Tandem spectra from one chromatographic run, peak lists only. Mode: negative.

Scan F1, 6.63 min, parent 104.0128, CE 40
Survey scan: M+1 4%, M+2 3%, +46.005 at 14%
104.0131:100 98.2077:6 80.5427:6 79.1828:5 74.4022:5

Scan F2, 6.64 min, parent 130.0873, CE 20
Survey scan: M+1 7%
130.0875:100 83.7727:1

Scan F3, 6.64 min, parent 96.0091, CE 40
96.0094:100 78.9593:24 77.9701:6 69.0097:6

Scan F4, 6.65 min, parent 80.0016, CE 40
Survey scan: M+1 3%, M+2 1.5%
80.0017:100 64.0820:3 60.6924:2

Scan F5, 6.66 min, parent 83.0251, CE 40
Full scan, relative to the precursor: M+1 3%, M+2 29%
83.0251:100 59.7361:7

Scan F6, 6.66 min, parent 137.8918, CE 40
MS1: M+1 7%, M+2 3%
137.8918:100 100.9254:5

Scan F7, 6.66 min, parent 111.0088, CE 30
111.0091:100 67.0188:37

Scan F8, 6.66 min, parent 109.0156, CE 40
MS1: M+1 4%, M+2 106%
109.0156:100 95.5779:4 92.3321:5 80.8531:4 66.0098:5

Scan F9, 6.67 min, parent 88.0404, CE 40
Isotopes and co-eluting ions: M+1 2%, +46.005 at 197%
88.0404:100 60.7832:8 54.8198:7

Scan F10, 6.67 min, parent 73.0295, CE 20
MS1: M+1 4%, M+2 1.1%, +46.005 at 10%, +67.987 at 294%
64.9553:100 63.1436:98 56.8671:87 52.3736:89

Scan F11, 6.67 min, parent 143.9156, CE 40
143.9160:13 117.0214:6 99.9259:100 61.9887:7

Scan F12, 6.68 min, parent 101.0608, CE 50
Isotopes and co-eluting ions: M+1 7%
101.0609:100 84.9519:7

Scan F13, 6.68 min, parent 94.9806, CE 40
94.9806:84 76.9700:100

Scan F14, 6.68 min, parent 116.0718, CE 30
116.0718:47 99.9257:100

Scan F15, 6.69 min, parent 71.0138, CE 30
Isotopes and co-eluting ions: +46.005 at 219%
71.0139:100

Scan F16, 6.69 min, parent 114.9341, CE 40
114.9341:100 99.9258:2 97.9314:23 84.9388:2 71.0138:1

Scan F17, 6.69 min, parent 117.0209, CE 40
117.0206:9 99.9259:100

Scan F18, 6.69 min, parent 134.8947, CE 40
134.8946:100 99.9258:4 66.0096:1

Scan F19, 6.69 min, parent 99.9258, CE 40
99.9258:100 88.6092:2 84.2404:2 75.7796:3 73.7326:2 68.2816:2 57.0990:2 54.9717:2 54.4857:2 53.7947:2

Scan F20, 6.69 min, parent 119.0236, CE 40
101.9238:100 101.0065:8 99.9260:8 94.9811:15 93.0211:17 92.0131:18 82.9766:5 76.9701:56 66.0098:63

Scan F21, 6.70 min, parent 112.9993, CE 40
112.9996:63 68.9958:100

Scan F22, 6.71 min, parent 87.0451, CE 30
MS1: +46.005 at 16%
87.0453:100 68.9545:27 68.4874:26 68.1848:25 65.2797:25 50.3860:24

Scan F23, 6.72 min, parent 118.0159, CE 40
118.0158:33 100.9260:100 90.0098:10

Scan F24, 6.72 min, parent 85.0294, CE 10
85.0297:12 85.0043:100 84.9908:52 84.9513:21

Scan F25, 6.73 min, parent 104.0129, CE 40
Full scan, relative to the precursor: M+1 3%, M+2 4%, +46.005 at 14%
104.0129:100 91.2675:6 68.8489:6 64.8737:6 51.5344:6

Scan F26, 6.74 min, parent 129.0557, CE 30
129.0564:100 91.9343:63 85.0292:91

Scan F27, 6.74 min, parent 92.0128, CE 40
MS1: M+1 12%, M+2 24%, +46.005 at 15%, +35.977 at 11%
66.0098:100 65.0147:68

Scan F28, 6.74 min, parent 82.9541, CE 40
82.9542:100 68.0019:6

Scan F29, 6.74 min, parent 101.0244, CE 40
101.0247:96 70.0644:100

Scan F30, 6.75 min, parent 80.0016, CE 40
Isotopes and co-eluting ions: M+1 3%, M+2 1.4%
80.0016:100 60.7059:2

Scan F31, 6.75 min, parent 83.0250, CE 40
83.0251:100 56.8369:5

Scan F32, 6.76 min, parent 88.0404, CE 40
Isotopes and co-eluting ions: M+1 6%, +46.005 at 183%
88.0403:100 70.5313:7 60.5891:6 55.5671:8

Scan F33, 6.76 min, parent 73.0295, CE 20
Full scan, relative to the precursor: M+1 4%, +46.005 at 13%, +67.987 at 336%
55.9928:84 50.8106:100

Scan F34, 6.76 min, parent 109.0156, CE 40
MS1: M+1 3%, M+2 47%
109.0158:100 75.1105:5 66.0100:11

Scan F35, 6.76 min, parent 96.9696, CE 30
96.9695:65 78.9591:100

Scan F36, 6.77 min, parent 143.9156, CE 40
143.9166:14 117.0212:13 99.9259:100 61.9884:29

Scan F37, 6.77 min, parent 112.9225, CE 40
112.9229:26 88.1221:8 85.0298:19 68.9957:100 57.0345:8

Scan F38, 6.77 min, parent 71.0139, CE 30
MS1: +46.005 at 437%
71.0141:100 70.6197:32

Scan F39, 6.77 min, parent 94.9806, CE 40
94.9808:88 76.9701:100

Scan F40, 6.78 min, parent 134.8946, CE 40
134.8948:100 99.9259:4 66.0098:1

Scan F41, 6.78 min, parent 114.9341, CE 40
114.9342:100 99.9256:1 97.9314:21 71.0139:1

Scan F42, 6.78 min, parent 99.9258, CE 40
99.9259:100

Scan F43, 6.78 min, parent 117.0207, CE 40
117.0210:8 99.9259:100

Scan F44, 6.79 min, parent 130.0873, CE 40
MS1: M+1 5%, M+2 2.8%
106.3111:17 87.0452:100 86.7609:17 83.0616:19 80.1767:18

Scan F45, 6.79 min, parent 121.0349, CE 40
121.0361:100 94.0243:28 93.0206:27

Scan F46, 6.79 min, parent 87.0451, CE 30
87.0453:100 71.2103:27 53.7763:26 50.7884:25

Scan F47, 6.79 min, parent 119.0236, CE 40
101.9238:100 101.0067:6 99.9258:8 94.9808:13 93.0210:16 92.0131:17 76.9701:49 66.0099:55 60.9751:6 60.0115:6

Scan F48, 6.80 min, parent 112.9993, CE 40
112.9995:62 68.9958:100

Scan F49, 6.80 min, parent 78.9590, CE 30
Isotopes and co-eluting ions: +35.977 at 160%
78.9591:100 67.0844:1

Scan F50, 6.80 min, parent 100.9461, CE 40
100.9461:100 73.0299:5

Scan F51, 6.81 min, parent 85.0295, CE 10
85.0295:17 85.0044:100 84.9909:48 84.9514:15

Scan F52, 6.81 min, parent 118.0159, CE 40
118.0160:31 100.9261:100 90.0098:11 74.0248:4 66.0099:4

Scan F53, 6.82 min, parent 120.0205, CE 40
93.0207:100 66.0098:14 61.9883:5

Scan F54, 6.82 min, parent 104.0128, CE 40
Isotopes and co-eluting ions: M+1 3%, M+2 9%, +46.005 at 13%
104.0129:100 64.2692:5 62.7940:4

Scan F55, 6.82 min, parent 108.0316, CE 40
108.0318:95 66.0099:100

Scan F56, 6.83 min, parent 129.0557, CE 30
129.0558:100 111.3597:86 85.0295:90 69.1570:76 61.1021:83

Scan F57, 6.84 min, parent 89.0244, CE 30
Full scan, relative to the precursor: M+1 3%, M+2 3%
89.0245:100

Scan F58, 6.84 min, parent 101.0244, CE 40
73.0300:100

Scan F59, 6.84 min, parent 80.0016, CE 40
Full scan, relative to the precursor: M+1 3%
80.0017:100 68.4743:3

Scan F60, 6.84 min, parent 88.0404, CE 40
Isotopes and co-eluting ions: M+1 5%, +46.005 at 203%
88.0407:100 78.5337:6 65.5559:6 50.5192:6

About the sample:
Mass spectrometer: Thermo Orbitrap Exploris 120
Run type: pooled QC
This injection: material: Colon; chromatography: HILIC; Atlantis Premier BEH Z-HILIC Column (2.1 × 100 mm, 1.7 μm)
Study: Metabolic Flux Analysis of Glycolysis and the Pentose Phosphate Pathway Using U-¹³C-Glucose Stable Isotope Tracing in WT type and TIGAR-knockout HIEC-6 cells
Repository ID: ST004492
